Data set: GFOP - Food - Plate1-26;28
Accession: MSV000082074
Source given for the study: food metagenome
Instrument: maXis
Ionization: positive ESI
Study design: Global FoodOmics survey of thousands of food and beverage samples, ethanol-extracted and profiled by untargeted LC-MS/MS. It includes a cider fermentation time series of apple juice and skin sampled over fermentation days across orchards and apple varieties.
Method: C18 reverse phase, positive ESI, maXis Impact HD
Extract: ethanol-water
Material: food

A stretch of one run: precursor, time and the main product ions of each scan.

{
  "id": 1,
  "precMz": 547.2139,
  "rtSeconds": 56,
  "x": [146.058,159.090,188.069,189.073,205.096,206.099,365.104],
  "int": [10,4,100,9,22,3,13]
}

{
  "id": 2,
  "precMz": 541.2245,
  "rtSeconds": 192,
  "x": [129.100,335.093,541.225],
  "int": [5,4,100]
}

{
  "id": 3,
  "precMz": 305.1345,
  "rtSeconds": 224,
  "x": [201.016,229.012,231.026,247.021,257.006,258.009,275.017,276.020,285.002,303.013],
  "int": [15,15,8,15,41,9,52,8,34,100]
}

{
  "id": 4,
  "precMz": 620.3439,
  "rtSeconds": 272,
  "x": [331.953,393.969,413.977,415.971,455.985,475.992,477.989,540.005,541.008,558.016],
  "int": [11,18,12,13,18,23,39,100,11,35]
}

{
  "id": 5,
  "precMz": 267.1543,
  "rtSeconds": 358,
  "x": [91.055,93.069,105.068,107.085,121.064,133.100,134.103,161.095,162.098,179.105],
  "int": [12,10,26,40,12,100,10,55,7,58]
}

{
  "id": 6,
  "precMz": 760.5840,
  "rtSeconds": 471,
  "x": [184.072,185.073,760.586],
  "int": [100,10,11]
}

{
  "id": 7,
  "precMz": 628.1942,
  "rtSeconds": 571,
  "x": [223.063,225.040,285.008,299.061,300.063,355.069,356.068,357.064,359.027,371.099],
  "int": [54,24,37,39,14,100,25,20,28,29]
}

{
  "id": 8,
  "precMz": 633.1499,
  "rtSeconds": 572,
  "x": [223.061,225.059,285.009,299.063,301.062,355.074,356.070,357.067,361.022,633.151],
  "int": [9,8,6,9,11,7,6,18,6,100]
}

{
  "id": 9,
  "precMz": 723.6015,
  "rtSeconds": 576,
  "x": [723.601],
  "int": [100]
}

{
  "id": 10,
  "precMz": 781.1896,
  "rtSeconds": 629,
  "x": [125.000,146.982,184.073,299.061,355.069,356.070,357.069,361.026,431.086,781.189],
  "int": [5,5,100,6,11,10,6,5,4,95]
}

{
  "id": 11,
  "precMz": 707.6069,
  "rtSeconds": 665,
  "x": [203.051,365.106,705.589,707.607],
  "int": [1,1,2,100]
}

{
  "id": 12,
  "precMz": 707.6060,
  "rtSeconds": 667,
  "x": [197.081,203.052,365.104,705.473,705.592,707.606],
  "int": [2,5,9,2,15,100]
}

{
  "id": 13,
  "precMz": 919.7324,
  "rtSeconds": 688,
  "x": [319.223,365.102,637.475,639.494,640.497,919.739],
  "int": [10,4,4,5,3,100]
}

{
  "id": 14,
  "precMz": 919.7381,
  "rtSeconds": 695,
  "x": [319.222,320.227,637.482,638.474,639.502,640.498,919.738],
  "int": [11,4,6,3,4,3,100]
}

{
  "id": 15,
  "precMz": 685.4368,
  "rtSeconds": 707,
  "x": [685.436],
  "int": [100]
}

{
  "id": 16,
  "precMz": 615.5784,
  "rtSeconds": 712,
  "x": [365.108,615.581],
  "int": [4,100]
}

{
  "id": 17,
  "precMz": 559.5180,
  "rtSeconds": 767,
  "x": [87.979,173.989,203.051,215.998,365.106,366.106,559.515],
  "int": [5,10,19,8,21,9,100]
}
